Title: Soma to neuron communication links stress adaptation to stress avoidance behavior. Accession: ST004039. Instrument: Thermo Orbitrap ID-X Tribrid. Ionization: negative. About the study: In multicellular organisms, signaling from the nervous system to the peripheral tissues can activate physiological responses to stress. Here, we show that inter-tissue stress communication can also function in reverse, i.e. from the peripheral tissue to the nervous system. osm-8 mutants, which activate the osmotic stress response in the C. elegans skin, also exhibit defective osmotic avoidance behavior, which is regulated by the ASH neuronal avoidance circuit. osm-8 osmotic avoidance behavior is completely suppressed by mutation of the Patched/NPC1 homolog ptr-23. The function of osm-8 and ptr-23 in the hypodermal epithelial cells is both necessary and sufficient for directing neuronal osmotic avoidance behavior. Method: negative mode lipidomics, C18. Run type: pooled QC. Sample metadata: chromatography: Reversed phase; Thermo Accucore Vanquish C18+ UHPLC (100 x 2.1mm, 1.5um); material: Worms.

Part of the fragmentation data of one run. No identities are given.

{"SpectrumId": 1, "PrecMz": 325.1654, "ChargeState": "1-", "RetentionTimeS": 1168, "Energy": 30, "peak_list": [[281.249,92.5],[325.169,100.0]]}

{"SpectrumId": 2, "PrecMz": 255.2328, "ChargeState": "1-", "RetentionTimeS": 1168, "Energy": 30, "peak_list": [[87.008,0.5],[173.045,0.7],[255.233,100.0]]}

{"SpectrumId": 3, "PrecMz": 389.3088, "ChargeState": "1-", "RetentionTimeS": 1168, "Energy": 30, "peak_list": [[59.014,100.0]]}

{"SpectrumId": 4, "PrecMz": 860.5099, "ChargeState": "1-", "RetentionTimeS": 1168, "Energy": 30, "peak_list": [[122.076,100.0],[175.337,87.5]]}

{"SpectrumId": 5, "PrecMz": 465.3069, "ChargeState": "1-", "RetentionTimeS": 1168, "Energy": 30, "peak_list": [[59.014,100.0],[61.988,10.6],[82.101,5.8],[216.112,5.7],[294.877,5.6],[315.392,7.0],[355.361,7.1],[405.284,43.1]]}

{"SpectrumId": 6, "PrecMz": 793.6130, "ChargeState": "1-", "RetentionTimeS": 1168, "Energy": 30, "peak_list": [[219.067,8.1],[233.082,18.1],[234.086,6.8],[248.106,18.4],[365.240,5.9],[764.571,20.0],[779.596,100.0],[780.608,15.6]]}

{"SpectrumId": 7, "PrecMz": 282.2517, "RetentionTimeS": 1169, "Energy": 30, "peak_list": [[53.981,5.1],[105.125,5.6],[169.054,6.4],[201.025,7.3],[282.252,100.0]]}

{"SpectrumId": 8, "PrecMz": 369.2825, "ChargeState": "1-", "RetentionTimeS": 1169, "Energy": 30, "peak_list": [[59.014,33.9],[99.009,27.7],[226.049,13.2],[314.130,12.0],[351.291,15.4],[369.286,100.0]]}

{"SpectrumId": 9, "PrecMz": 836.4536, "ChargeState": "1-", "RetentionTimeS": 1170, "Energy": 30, "peak_list": [[101.796,49.4],[141.017,100.0],[184.098,60.0],[201.349,54.2],[346.266,61.1]]}

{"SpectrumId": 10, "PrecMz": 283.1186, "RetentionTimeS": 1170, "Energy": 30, "peak_list": [[282.252,1.4],[283.197,1.0],[283.264,100.0]]}

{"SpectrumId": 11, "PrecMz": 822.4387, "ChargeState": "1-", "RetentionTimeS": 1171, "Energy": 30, "peak_list": [[100.933,100.0],[158.976,56.1],[289.777,17.7],[745.146,19.7]]}

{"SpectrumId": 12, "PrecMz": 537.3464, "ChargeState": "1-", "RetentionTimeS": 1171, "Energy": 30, "peak_list": [[59.014,100.0],[61.988,42.6],[74.868,27.0],[477.324,72.8]]}

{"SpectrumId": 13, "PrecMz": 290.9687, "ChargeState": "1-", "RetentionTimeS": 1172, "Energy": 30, "peak_list": [[59.014,20.8],[61.988,100.0],[96.106,7.0]]}

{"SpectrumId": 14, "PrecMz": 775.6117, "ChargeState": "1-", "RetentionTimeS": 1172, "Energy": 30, "peak_list": [[112.986,12.9],[120.972,12.5],[305.251,22.6],[306.254,11.5],[555.289,14.5],[577.317,12.2],[631.987,13.3],[715.591,100.0],[716.599,31.3]]}

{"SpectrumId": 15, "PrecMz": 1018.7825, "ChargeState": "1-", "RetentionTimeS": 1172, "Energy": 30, "peak_list": [[269.249,31.9],[277.219,38.7],[281.250,100.0],[303.234,62.3],[1005.781,26.3]]}

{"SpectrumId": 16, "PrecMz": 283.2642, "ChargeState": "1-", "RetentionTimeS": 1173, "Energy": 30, "peak_list": [[201.025,0.6],[283.264,100.0]]}

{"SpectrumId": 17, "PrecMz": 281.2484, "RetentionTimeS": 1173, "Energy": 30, "peak_list": [[92.832,1.3],[281.249,100.0]]}

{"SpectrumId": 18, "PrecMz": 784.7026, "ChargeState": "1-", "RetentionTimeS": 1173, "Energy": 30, "peak_list": [[411.392,3.5],[412.389,7.4],[413.395,4.5],[455.432,4.0],[456.433,3.6],[467.430,4.1],[468.429,3.2],[724.681,3.7],[725.688,18.3],[726.689,100.0],[726.858,3.4],[727.691,3.9]]}

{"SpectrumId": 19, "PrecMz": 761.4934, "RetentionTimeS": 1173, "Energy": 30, "peak_list": [[136.909,3.8],[152.996,24.9],[277.219,5.7],[279.233,40.3],[280.238,4.3],[281.250,25.8],[282.250,5.2],[303.233,56.9],[303.270,5.7],[304.238,12.7],[305.249,100.0],[306.253,13.9],[439.227,6.4],[441.242,5.9],[724.678,21.4],[725.692,22.8]]}

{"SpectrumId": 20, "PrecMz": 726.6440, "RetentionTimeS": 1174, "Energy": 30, "peak_list": [[269.246,20.7],[270.253,23.8],[279.232,13.7],[281.249,26.1],[282.253,17.0],[365.381,18.2],[366.381,44.1],[367.386,25.9],[411.387,57.5],[412.389,100.0],[413.392,79.7],[437.422,16.4],[454.425,35.9],[455.430,64.7],[456.436,63.7],[466.429,21.0],[467.430,46.6],[468.434,36.9],[554.251,13.7],[666.658,20.6],[701.189,13.2],[708.677,32.2]]}

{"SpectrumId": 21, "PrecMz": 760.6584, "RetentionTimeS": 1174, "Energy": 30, "peak_list": [[152.996,27.5],[158.976,7.9],[232.147,9.7],[279.233,38.3],[281.249,27.0],[303.232,61.4],[305.249,100.0],[724.686,84.3],[725.690,17.2]]}

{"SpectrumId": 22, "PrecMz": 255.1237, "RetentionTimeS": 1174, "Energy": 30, "peak_list": [[173.047,100.0],[255.124,83.3]]}

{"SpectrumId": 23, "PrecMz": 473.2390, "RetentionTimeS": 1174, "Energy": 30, "peak_list": [[59.014,100.0],[87.009,34.7],[112.985,26.8]]}

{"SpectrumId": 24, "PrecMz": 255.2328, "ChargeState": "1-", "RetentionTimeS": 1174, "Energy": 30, "peak_list": [[173.045,0.6],[255.233,100.0]]}

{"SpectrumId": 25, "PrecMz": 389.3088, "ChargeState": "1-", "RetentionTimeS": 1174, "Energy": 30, "peak_list": [[59.014,100.0]]}

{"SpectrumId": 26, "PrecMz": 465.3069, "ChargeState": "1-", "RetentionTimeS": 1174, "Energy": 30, "peak_list": [[59.014,100.0],[61.989,8.2],[261.805,6.3],[342.910,5.1],[350.937,4.8],[403.920,5.5],[405.228,7.8],[405.284,39.4],[411.131,5.8],[436.200,5.7]]}

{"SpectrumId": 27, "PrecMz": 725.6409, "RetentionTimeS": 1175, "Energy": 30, "peak_list": [[269.248,31.2],[270.253,16.6],[281.249,24.9],[282.253,12.8],[298.276,9.8],[365.380,25.8],[366.383,37.9],[393.377,9.2],[394.379,7.1],[410.402,13.7],[411.384,79.2],[412.387,100.0],[436.415,9.7],[437.421,10.5],[440.675,5.4],[453.411,8.0],[454.427,48.0],[455.430,64.4],[466.427,40.4],[467.431,55.3],[570.946,5.4],[633.645,7.5],[665.663,41.0],[689.667,11.1],[707.679,16.2]]}

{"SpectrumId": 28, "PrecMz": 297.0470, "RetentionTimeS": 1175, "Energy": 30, "peak_list": [[121.030,66.7],[133.066,34.1],[215.094,47.1],[297.050,100.0]]}

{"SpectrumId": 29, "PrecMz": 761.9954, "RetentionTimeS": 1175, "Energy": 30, "peak_list": [[94.004,3.8],[96.875,3.7],[152.996,27.4],[166.108,3.9],[279.233,31.2],[280.235,4.7],[281.248,28.1],[282.254,5.0],[303.233,72.0],[304.236,14.2],[305.249,100.0],[306.252,17.8],[318.963,3.7],[441.241,6.5],[724.684,5.3],[725.686,7.6]]}

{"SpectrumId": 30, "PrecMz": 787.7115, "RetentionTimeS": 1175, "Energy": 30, "peak_list": [[88.863,25.9],[299.092,32.2],[415.098,32.5],[450.051,30.1],[467.096,35.8],[572.978,32.2],[712.361,27.7],[727.690,100.0]]}
